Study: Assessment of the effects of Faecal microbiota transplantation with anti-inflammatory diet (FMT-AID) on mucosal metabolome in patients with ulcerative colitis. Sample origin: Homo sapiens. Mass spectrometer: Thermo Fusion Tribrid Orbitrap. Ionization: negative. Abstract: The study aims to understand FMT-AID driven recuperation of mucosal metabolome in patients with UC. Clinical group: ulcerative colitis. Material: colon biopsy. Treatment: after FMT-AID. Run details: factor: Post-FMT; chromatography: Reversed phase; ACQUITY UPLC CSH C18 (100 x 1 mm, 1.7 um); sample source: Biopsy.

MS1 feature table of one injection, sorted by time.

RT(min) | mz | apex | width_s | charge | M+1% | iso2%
6.61 | 450.0807 | 2.2e4 | 42 | - | - | -
6.61 | 142.9289 | 2.2e4 | 42 | - | - | -
6.61 | 295.0761 | 1.9e4 | 9 | - | - | -
6.61 | 240.9030 | 1.6e4 | 165 | - | - | -
6.61 | 275.9064 | 1.5e4 | 156 | - | - | -
6.61 | 444.1897 | 1.5e4 | 9 | - | - | -
6.61 | 658.9870 | 1.5e4 | 81 | - | - | -
6.61 | 226.9963 | 1.4e4 | 293 | - | - | -
6.61 | 452.9235 | 1.4e4 | 66 | - | - | -
6.61 | 198.9317 | 1.3e4 | 54 | - | - | -
6.61 | 380.1833 | 1.3e4 | 7 | - | - | -
6.64 | 129.9363 | 1.6e5 | 139 | - | - | -
6.64 | 134.8648 | 6.0e4 | 87 | - | - | -
6.64 | 191.9463 | 5.6e4 | 144 | - | - | -
6.64 | 326.9038 | 4.0e4 | 144 | - | - | -
6.64 | 177.9031 | 2.8e4 | 29 | - | - | -
6.64 | 174.9263 | 2.2e4 | 118 | - | - | -
6.64 | 458.0784 | 1.7e4 | 129 | - | - | -
6.64 | 236.9266 | 1.6e4 | 167 | - | - | -
6.64 | 174.0020 | 1.5e4 | 128 | - | - | -
6.64 | 183.9131 | 1.4e4 | 151 | - | - | -
6.64 | 327.8596 | 1.4e4 | 83 | - | - | -
6.64 | 396.8916 | 1.3e4 | 75 | - | - | -
6.67 | 263.1041 | 9.0e4 | 21 | 1 | 13 | -
6.67 | 325.5375 | 4.0e4 | 166 | 2 | 24 | -
6.67 | 552.2742 | 3.2e4 | 9 | 2 | 76 | -
6.67 | 136.8630 | 3.0e4 | 16 | - | - | -
6.67 | 131.9155 | 1.9e4 | 120 | - | - | -
6.67 | 121.9045 | 1.6e4 | 33 | - | - | -
6.67 | 243.8901 | 1.2e4 | 23 | - | - | -
6.70 | 173.9262 | 1.9e5 | 158 | - | - | -
6.70 | 769.8615 | 5.2e4 | 10 | 2 | 75 | -
6.70 | 261.1248 | 2.9e4 | 47 | - | - | -
6.70 | 529.2637 | 2.5e4 | 7 | - | - | -
6.70 | 130.9364 | 2.1e4 | 123 | - | - | -
6.70 | 178.9490 | 2.0e4 | 183 | - | - | -
6.70 | 428.2520 | 1.5e4 | 7 | - | - | -
6.70 | 342.1676 | 1.5e4 | 23 | - | - | -
6.70 | 300.1932 | 1.2e4 | 10 | - | - | -
6.70 | 83.9307 | 1.1e4 | 33 | - | - | -
6.73 | 650.7925 | 1.9e5 | 9 | 2 | 65 | -
6.73 | 855.9343 | 3.2e4 | 9 | 2 | 79 | -
6.73 | 213.8799 | 2.1e4 | 29 | - | - | -
6.73 | 241.1196 | 1.4e4 | 10 | - | - | -
6.73 | 191.9188 | 1.2e4 | 21 | - | - | -
6.73 | 172.9579 | 1.2e4 | 75 | - | - | -
6.73 | 85.9464 | 1.1e4 | 49 | - | - | -
6.73 | 238.9131 | 1.1e4 | 33 | - | - | -
6.76 | 438.0038 | 4.8e4 | 7 | - | - | -
6.76 | 421.0137 | 3.8e4 | 7 | - | - | -
6.76 | 661.7836 | 3.2e4 | 7 | - | - | -
6.76 | 444.2472 | 3.2e4 | 12 | - | - | -
6.76 | 669.4684 | 2.0e4 | 9 | - | - | -
6.76 | 465.1997 | 1.7e4 | 7 | - | - | -
6.76 | 304.9141 | 1.3e4 | 97 | - | - | -
6.76 | 279.8570 | 1.2e4 | 35 | - | - | -
6.79 | 818.8920 | 1.7e5 | 7 | 2 | 80 | -
6.79 | 387.2256 | 2.2e4 | 10 | - | - | -
6.79 | 431.2343 | 1.8e4 | 17 | - | - | -
6.79 | 193.9918 | 1.7e4 | 71 | - | - | -
6.81 | 131.0713 | 7.7e4 | 9 | - | - | -
6.81 | 312.1570 | 5.8e4 | 10 | - | - | -
6.81 | 136.8631 | 2.2e4 | 19 | - | - | -
6.81 | 437.2050 | 2.0e4 | 7 | - | - | -
6.84 | 194.0378 | 3.0e4 | 28 | - | - | -
6.84 | 153.0192 | 2.4e4 | 82 | - | - | -
6.87 | 376.1521 | 6.6e4 | 9 | - | - | -
6.87 | 326.2091 | 2.3e4 | 14 | - | - | -
6.90 | 531.2794 | 1.5e5 | 10 | 1 | 20 | -
6.90 | 233.1033 | 1.5e4 | 10 | - | - | -
6.90 | 312.9456 | 1.4e4 | 9 | - | - | -
6.93 | 188.0929 | 1.1e5 | 12 | - | - | -
6.93 | 743.4076 | 8.1e4 | 9 | 1 | 33 | -
6.93 | 332.1258 | 6.2e4 | 9 | - | - | -
6.93 | 149.0243 | 5.6e4 | 9 | - | - | -
6.93 | 243.1716 | 4.9e4 | 12 | - | - | -
6.93 | 330.1676 | 1.8e4 | 7 | - | - | -
6.93 | 152.0114 | 1.7e4 | 58 | - | - | -
6.93 | 402.1347 | 1.3e4 | 12 | - | - | -
6.96 | 169.0142 | 1.0e5 | 54 | - | - | -
6.99 | 442.2315 | 6.6e4 | 7 | - | - | -
6.99 | 314.0237 | 1.5e4 | 185 | - | - | -
7.02 | 242.0672 | 1.9e5 | 46 | - | - | -
7.02 | 166.9985 | 1.7e5 | 47 | 1 | 8 | -
7.02 | 168.0302 | 4.7e4 | 58 | - | - | -
7.02 | 712.8468 | 4.4e4 | 7 | 2 | 107 | -
7.02 | 125.0244 | 4.2e4 | 54 | - | - | -
7.02 | 273.0371 | 4.0e4 | 49 | - | - | -
7.02 | 333.1133 | 3.9e4 | 7 | - | - | -
7.02 | 228.0515 | 3.5e4 | 51 | - | - | -
7.02 | 151.0036 | 3.4e4 | 53 | - | - | -
7.02 | 401.2049 | 1.8e4 | 7 | - | - | -
7.05 | 166.0509 | 1.3e5 | 51 | 1 | 9 | -
7.05 | 123.0087 | 7.4e4 | 86 | - | - | -
7.05 | 224.0203 | 6.2e4 | 50 | - | - | -
7.05 | 413.2049 | 4.0e4 | 9 | - | - | -
7.05 | 213.9994 | 3.0e4 | 51 | - | - | -
7.05 | 259.1302 | 2.2e4 | 12 | - | - | -
7.05 | 344.1832 | 1.7e4 | 12 | - | - | -
7.05 | 310.0549 | 1.4e4 | 39 | - | - | -
